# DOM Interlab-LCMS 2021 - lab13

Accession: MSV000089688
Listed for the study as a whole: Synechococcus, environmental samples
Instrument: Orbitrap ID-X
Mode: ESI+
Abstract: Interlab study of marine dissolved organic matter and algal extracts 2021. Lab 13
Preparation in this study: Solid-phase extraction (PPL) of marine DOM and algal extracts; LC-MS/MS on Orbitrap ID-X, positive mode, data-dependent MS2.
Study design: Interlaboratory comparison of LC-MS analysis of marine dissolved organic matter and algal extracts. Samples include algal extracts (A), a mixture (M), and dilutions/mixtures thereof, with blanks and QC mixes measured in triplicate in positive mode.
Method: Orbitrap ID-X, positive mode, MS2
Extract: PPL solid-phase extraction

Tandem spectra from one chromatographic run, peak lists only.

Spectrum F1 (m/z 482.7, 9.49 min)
# Abundant
89.1,289.5,433.6,93.2,447.6,465.7,147.3,415.6,141.2,133.2,447.7,119.2,95.2,337.6,81.2,387.6,482.7,405.6,465.7,107.2,466.7
# Less abundant
429.7,433.7

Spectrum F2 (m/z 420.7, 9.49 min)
# Abundant
288.6,420.7
# Less abundant
289.6,270.5,73.1,403.6
# Low abundance
403.6,371.5,343.5,389.5,385.6,297.4,283.4,329.5,301.4,388.6,420.6,371.6,420.7

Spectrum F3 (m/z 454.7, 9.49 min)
# Abundant
454.7,419.6,405.6,437.7,405.6,437.6,387.6,345.5,359.5,377.5,419.6,359.5,391.6,377.6,387.5,363.5,373.5,401.6
# Less abundant
454.7

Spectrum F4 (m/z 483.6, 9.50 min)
# Abundant
483.6
# Less abundant
89.1,435.6,289.5,93.2,81.2,449.7,467.7,119.2,417.6,147.3,449.6,173.5,435.6,133.2,417.6,141.2,467.7,389.5,483.7
# Low abundance
466.7

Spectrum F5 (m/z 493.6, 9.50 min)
# Abundant
493.6,493.7,459.7,477.7,93.2,493.7
# Less abundant
445.6,117.2,459.7,105.2,493.7,143.2,91.1,133.2,475.7,461.6,427.6,399.6,119.2,476.7,477.6,211.4,431.6,476.7,79.1,477.7,458.7

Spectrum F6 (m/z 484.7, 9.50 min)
# Abundant
449.7,435.6,435.6,417.6,467.7,467.7,484.6,449.6,417.6,389.6,389.5,403.5,403.6,375.5,357.5,407.6,431.6,357.5,371.6,450.7
# Less abundant
449.7,484.7,468.7,431.7

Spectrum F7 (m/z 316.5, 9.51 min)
# Abundant
221.4,267.4,249.4,203.3
# Less abundant
81.2,231.4,185.3,299.5,187.3,119.2,139.2,205.4,161.3,121.2,67.1,95.2

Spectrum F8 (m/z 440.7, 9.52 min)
# Abundant
393.5,425.6,407.6,407.6,393.6,375.6,375.5,347.5,365.5,379.6,333.5,425.6,315.4,347.5,361.5,351.5

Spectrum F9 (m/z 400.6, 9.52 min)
# Abundant
109.2,169.3,351.5,305.4,383.5,333.5,291.4,365.5,245.4,323.5,351.5,273.4,365.6,231.3,319.4,383.6

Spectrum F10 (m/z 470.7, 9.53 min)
# Abundant
421.6,435.6,403.6,453.7,421.6,375.6,453.6,393.5,393.6,357.5,343.5,375.5,435.7,361.5,389.5,329.5,145.2,315.4

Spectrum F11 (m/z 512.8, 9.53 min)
# Abundant
465.6,479.7,447.6,465.7,447.6,497.7,479.7,405.6,387.5,461.7,466.6,497.7,419.6,415.6,387.6,429.6,433.6,480.7,466.7,465.6,437.6,498.7,433.6,415.6,355.5,480.7
# Less abundant
433.7,461.7

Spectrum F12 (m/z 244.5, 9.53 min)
# Abundant
244.5,212.4,57.1,149.3
# Less abundant
62.1,166.3,71.2,83.2,69.1,167.3,194.3,93.2,81.2,107.2,85.2,209.4
# Low abundance
55.1

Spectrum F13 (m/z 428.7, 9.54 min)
# Abundant
393.6,333.5,379.6,315.5,361.5,411.6,301.4,351.5,379.5,347.5,365.6,351.5,273.4,319.4,411.6,319.5
# Less abundant
428.7

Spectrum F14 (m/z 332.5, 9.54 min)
# Abundant
251.4,111.2,332.6,233.3
# Less abundant
205.3,223.4,123.2,215.3,252.4,187.3,283.4,88.2,135.2,195.3,265.4,273.4

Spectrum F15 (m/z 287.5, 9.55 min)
# Abundant
173.3,106.2,191.3,57.1,88.2,95.2,223.4,67.1,71.2,81.2,287.4
# Less abundant
209.4,109.2,93.2,173.5,131.2,95.1,146.8,146.9,77.9,58.0

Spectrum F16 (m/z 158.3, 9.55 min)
# Abundant
158.3,102.2
# Less abundant
57.1
# Low abundance
59.1

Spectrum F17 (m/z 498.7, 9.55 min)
# Abundant
449.6,463.7,463.7,481.7,403.6,431.6,449.7,431.6,371.5,173.5,450.6,389.5,482.7,421.6,445.7,385.5,449.6,329.5,343.5,481.7,435.6,385.6,417.6
# Less abundant
462.7,467.7,498.7,463.7,464.7

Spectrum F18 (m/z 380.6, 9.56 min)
# Abundant
317.5,345.5,363.5,257.4,303.5,285.4,331.5,380.6,271.4,313.5
# Less abundant
349.5,243.4,303.4,289.4,173.3,317.5

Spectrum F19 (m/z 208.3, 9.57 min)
# Abundant
208.3,85.0
# Less abundant
167.3,103.1,126.1,121.2,165.2,144.1,93.2,149.2,121.1,79.1,57.1
# Low abundance
208.4,83.1,107.2,67.1,131.2,107.2,105.2,123.2,167.2,146.9,82.9,146.8,146.9,185.0,84.9

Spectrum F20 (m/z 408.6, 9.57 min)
# Abundant
391.6,359.5,331.5,373.5,377.5,391.6,408.6,271.4,299.4,313.5,373.6,345.5,69.1,285.4,408.7,359.5,349.5,317.5

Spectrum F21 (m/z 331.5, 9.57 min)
# Abundant
251.4,111.2,233.3,331.5,331.5,223.4,271.4,149.2,265.4,205.3,215.3,187.3
# Less abundant
123.2,313.5,173.5,271.4

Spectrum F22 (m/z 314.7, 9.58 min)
# Abundant
314.7,226.4
# Less abundant
123.2,149.2,247.4,265.4,297.5,251.4,205.3,229.3,219.4,95.2,111.2,237.4,107.2,279.4,159.3

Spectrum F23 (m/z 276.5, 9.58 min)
# Abundant
167.3,227.4,195.3,213.3
# Less abundant
149.2,139.2,121.2,177.3,131.2,181.3,107.2
# Low abundance
95.2,111.2,209.3,133.2,93.2

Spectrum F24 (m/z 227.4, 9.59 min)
# Abundant
167.3,139.2
# Less abundant
121.2,149.2,195.3,55.1,93.2,111.2,107.2,213.3,97.2,83.1,131.2,79.1,177.3,95.2
# Low abundance
67.1,85.1

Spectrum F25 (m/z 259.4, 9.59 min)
# Abundant
167.3,195.3,149.2
# Less abundant
213.3,139.2,121.2,107.2,131.2,177.3,227.4,111.2,93.2,95.2,181.3
# Low abundance
97.2,55.1,79.1,85.1

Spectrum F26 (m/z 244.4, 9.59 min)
# Abundant
212.4,149.3,244.5
# Less abundant
166.3,167.3,83.2,69.1,57.1,81.2,93.2,107.2,184.4,97.2,62.1,67.1,159.3

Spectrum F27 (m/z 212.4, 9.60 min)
# Abundant
212.4,166.3,149.3,69.1,83.2,81.2,93.2,55.1,194.3,107.2,67.1,167.3,184.4
# Less abundant
57.1,121.2,97.2,55.1
# Low abundance
89.0

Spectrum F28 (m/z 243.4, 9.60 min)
# Abundant
193.3,147.3,175.3,165.3,157.3,229.4
# Less abundant
212.4,81.2,211.3,225.4,105.2,133.2,119.2,91.1,69.1,97.2
# Low abundance
55.1,99.1

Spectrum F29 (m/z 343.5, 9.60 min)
# Abundant
243.3,99.1,143.2,83.2,343.5,101.2
# Less abundant
125.1,199.3,187.2,173.5,275.4,89.1,244.3,169.2,163.2,267.4
# Low abundance
142.3,207.3,343.5,225.3,249.4

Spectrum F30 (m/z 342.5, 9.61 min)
# Abundant
243.3,143.2,99.1,83.2
# Less abundant
199.3,101.2,125.1,99.1,293.4,89.1,163.2,307.5,342.6,142.3,275.4,325.5,342.6,107.2,173.5
# Low abundance
187.2,169.2

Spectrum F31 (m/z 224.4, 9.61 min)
# Abundant
224.4,114.1,224.4,206.4,93.2,142.1,165.2,164.3
# Less abundant
121.2,79.1,160.1,132.1,58.1,91.1,183.2,163.3,98.1,57.0,155.1,178.3,60.1,148.2,156.1,73.0,136.2,123.2
# Low abundance
157.1,138.1

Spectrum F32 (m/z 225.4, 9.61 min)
# Abundant
225.4,225.4,147.3,57.1,193.3,151.3,100.2,165.3,133.2
# Less abundant
118.1,175.3,95.2,91.1,207.3,119.2,81.2,93.2,141.1,140.1,185.2,162.1,117.1,114.1,115.2,55.1

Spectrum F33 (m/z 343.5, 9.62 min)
# Abundant
243.3,143.2,99.1,343.5,83.2
# Less abundant
101.2,199.3,125.1,275.4,247.4,89.1,343.5,187.2,295.4,121.2,233.3,307.5
# Low abundance
169.2,309.5,299.5,93.2

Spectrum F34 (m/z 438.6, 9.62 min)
# Abundant
365.5,323.5,397.6
# Less abundant
361.5,421.6,366.5,407.6,405.6,391.6,423.6,337.5,373.5,398.6,345.5,423.6,311.4

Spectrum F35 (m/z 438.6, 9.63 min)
# Abundant
365.5,323.5,397.6,421.6,389.5
# Less abundant
403.6,407.6,361.5,343.5,403.6,371.5,329.5,421.6,337.5,375.6,243.4,438.7

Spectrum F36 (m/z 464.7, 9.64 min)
# Abundant
447.6,415.6,429.6,464.7,288.6,464.8,447.7,464.7,429.7,397.6,433.6,387.6,173.5,369.5,373.5,355.5,464.7,401.6,126.1,411.6
# Less abundant
411.6,327.5,383.6

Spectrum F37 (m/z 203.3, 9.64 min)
# Abundant
83.2,55.1,189.3,111.2,139.2,69.1,157.2
# Less abundant
203.3,203.3,143.2,173.5,157.3,93.2,203.4,175.3,119.2,55.1
# Low abundance
84.0,109.0

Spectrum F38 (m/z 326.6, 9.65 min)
# Abundant
308.6,82.1,181.3
# Less abundant
249.4,291.4,173.5,231.4,133.2,277.4,309.5,309.6,217.3,119.2,123.2,112.2,217.3

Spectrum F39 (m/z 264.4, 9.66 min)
# Abundant
232.3,173.5
# Less abundant
189.3,204.3,264.4,187.3,219.4,145.2,205.3,264.4,232.4,121.2,264.5,204.3
# Low abundance
176.3,223.4,216.9,128.0,88.0,124.1,103.1

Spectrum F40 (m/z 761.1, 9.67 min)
# Abundant
173.5
# Less abundant
244.5,761.2,761.1,597.4,193.3,302.0,282.6,201.4,173.3,158.0,109.2,155.9,157.9,113.2,131.3,113.3,124.0,102.0,112.8,103.5,102.0,108.7
# Low abundance
91.1,95.4,88.0,100.2,96.8

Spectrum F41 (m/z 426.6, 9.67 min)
# Abundant
377.5,409.6,391.6,359.5,331.5,317.5,349.5,299.4,271.4,145.2,363.5,391.6,345.5,289.4,313.5,335.5
# Less abundant
426.7

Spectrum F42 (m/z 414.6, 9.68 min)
# Abundant
365.5,347.5,379.6,397.6,319.5,305.4,287.4,337.5,259.4,333.5,245.4,351.5,323.5,277.4,347.5,173.5
# Less abundant
414.7

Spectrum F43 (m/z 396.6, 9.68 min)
# Abundant
361.6,379.6,347.5,319.5,361.5,329.5,287.4,287.4,379.6,333.5,301.4,259.4,329.5,301.5,245.4,305.4

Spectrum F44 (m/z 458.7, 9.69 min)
# Abundant
423.6,409.6,391.6,409.6,331.5,363.5,377.5,173.5,458.8,377.5,363.5,271.4,359.5,381.5,441.7,367.5,349.5,441.6
# Less abundant
458.7,423.7

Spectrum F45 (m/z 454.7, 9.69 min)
# Abundant
419.6,405.6,387.6,437.7,405.6,437.6,359.5,377.5,419.6,341.5,327.5,345.5,391.6,387.5,345.5,359.5,391.6,454.7
# Less abundant
454.7,438.7

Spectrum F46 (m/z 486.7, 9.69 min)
# Abundant
437.6,451.6,486.6,359.5,419.6,377.5,391.6,405.6,451.7,299.4,419.6,331.5,438.6,387.5,285.4,317.5,420.6
# Less abundant
469.7,437.7,470.7,433.7,452.7

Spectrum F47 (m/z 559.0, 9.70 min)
# Abundant
117.2,175.3,541.9,558.9
# Less abundant
233.4,542.9,559.0,115.2,291.5,173.5,523.7,349.6,118.2,158.3,176.3,491.7
# Low abundance
541.8,509.7,251.4,99.2,403.6,225.4,234.4,97.2,523.8,524.7,463.7,492.7

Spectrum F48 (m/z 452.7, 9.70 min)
# Abundant
435.6,403.6,417.6,385.5,357.5,343.5,375.6,389.6,452.7,452.7,417.6,361.5,435.6,315.5,297.4,339.5,421.6,435.7
# Less abundant
371.5,434.7

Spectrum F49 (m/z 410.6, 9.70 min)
# Abundant
243.4,393.6,361.5,375.6,333.5,315.5,343.5,301.4,393.5,347.5,273.4,361.5,283.4,333.5
# Less abundant
319.5,287.4

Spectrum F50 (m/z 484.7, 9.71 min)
# Abundant
95.2,293.5,435.6,435.6,449.7,339.6,291.5,417.6,81.2,467.7,113.2,467.7,389.5,121.2,277.5,131.2,109.2,467.6,357.5,468.7,450.7

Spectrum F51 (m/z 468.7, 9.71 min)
# Abundant
421.6,403.6,453.7,435.6,375.6,421.6,249.2,247.2,393.6,361.5,357.5,453.6,173.5,389.5,145.2,435.7,371.5,422.6,379.6,403.6,454.7,123.1,185.2
